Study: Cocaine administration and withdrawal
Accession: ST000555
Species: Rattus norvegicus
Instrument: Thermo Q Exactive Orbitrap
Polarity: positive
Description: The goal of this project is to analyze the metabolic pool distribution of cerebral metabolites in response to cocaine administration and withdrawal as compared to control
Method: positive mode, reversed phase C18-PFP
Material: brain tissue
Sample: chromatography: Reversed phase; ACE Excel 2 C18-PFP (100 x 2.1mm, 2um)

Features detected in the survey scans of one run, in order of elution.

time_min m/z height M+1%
2.37 136.2 3.6e4 -
2.37 573.7 2.9e4 -
2.37 593.3 8.3e4 -
2.37 295.1 7.1e4 20
2.37 686.4 5.1e4 -
2.38 397.8 9.7e4 -
2.38 199.1 9.0e4 -
2.38 596.1 4.9e4 -
2.38 214.0 2.9e4 -
2.39 144.3 5.7e4 -
2.39 147.1 4.1e4 -
2.39 610.4 3.9e4 -
2.39 697.3 3.0e4 -
2.39 813.6 6.1e4 -
2.39 610.1 4.7e4 -
2.39 440.6 4.5e4 -
2.39 975.6 4.0e4 -
2.40 87.2 5.8e4 -
2.40 241.2 5.1e4 -
2.40 292.3 4.4e4 -
2.40 653.8 3.6e4 -
2.40 977.3 3.1e4 -
2.41 814.1 9.2e4 -
2.41 698.0 5.0e4 30
2.41 267.2 3.0e4 -
2.42 344.8 9.2e4 21
2.42 703.9 4.5e4 -
2.42 382.5 3.6e4 37
2.42 463.5 3.1e4 39
2.42 718.2 2.8e4 43
2.42 686.2 4.2e4 35
2.42 542.8 3.9e4 -
2.42 573.0 3.1e4 -
2.43 395.5 5.3e4 -
2.43 742.7 3.3e4 -
2.43 124.2 3.2e4 -
2.43 315.3 3.2e4 -
2.44 237.1 9.8e4 20
2.44 526.9 9.4e4 -
2.44 626.1 7.7e4 28
2.44 206.1 7.6e4 -
2.44 262.2 6.5e4 -
2.44 254.1 6.0e4 24
2.44 976.2 4.2e4 -
2.44 547.6 3.7e4 35
2.44 523.5 3.2e4 -
2.44 471.1 2.9e4 -
2.44 623.0 2.8e4 -
2.44 616.7 1.1e5 32
2.44 375.1 6.3e4 -
2.44 283.3 4.5e4 -
2.45 224.1 7.0e4 -
2.45 305.3 3.2e4 -
2.45 529.3 3.1e4 50
2.45 705.1 3.0e4 -
2.46 597.3 1.3e5 -
2.46 96.0 1.2e5 -
2.46 261.2 1.1e5 -
2.46 518.5 7.9e4 30
2.46 478.1 6.2e4 -
2.46 500.9 5.5e4 -
2.46 314.1 4.5e4 -
2.46 693.9 3.6e4 -
2.46 813.0 6.1e4 -
2.46 545.5 5.6e4 -
2.46 650.7 4.5e4 -
2.46 503.2 4.5e4 -
2.46 598.0 2.8e4 -
2.47 643.0 1.1e5 -
2.47 794.6 1.0e5 69
2.47 354.2 9.9e4 -
2.47 477.2 9.5e4 -
2.47 207.2 8.4e4 -
2.47 482.6 7.8e4 -
2.47 652.1 3.9e4 -
2.47 670.3 3.6e4 -
2.47 595.5 3.5e4 -
2.47 489.3 3.1e4 -
2.48 360.4 1.1e5 -
2.48 494.8 6.7e4 -
2.48 218.1 4.8e4 -
2.48 427.0 4.7e4 25
2.48 234.0 3.0e4 -
2.48 160.2 2.9e4 -
2.48 448.1 2.9e4 -
2.48 659.6 4.5e4 45
2.48 426.0 4.1e4 -
2.48 571.3 3.7e4 51
2.49 440.4 1.1e5 -
2.49 650.1 3.7e4 -
2.49 438.2 3.2e4 -
2.50 440.0 1.3e5 -
2.50 490.9 3.3e4 -
2.50 458.2 2.8e4 -
2.50 666.2 5.3e4 69
2.50 488.5 3.9e4 -
2.50 457.3 3.0e4 -
2.51 983.6 4.9e4 -
2.52 487.1 8.1e4 -
2.52 179.2 4.7e4 -
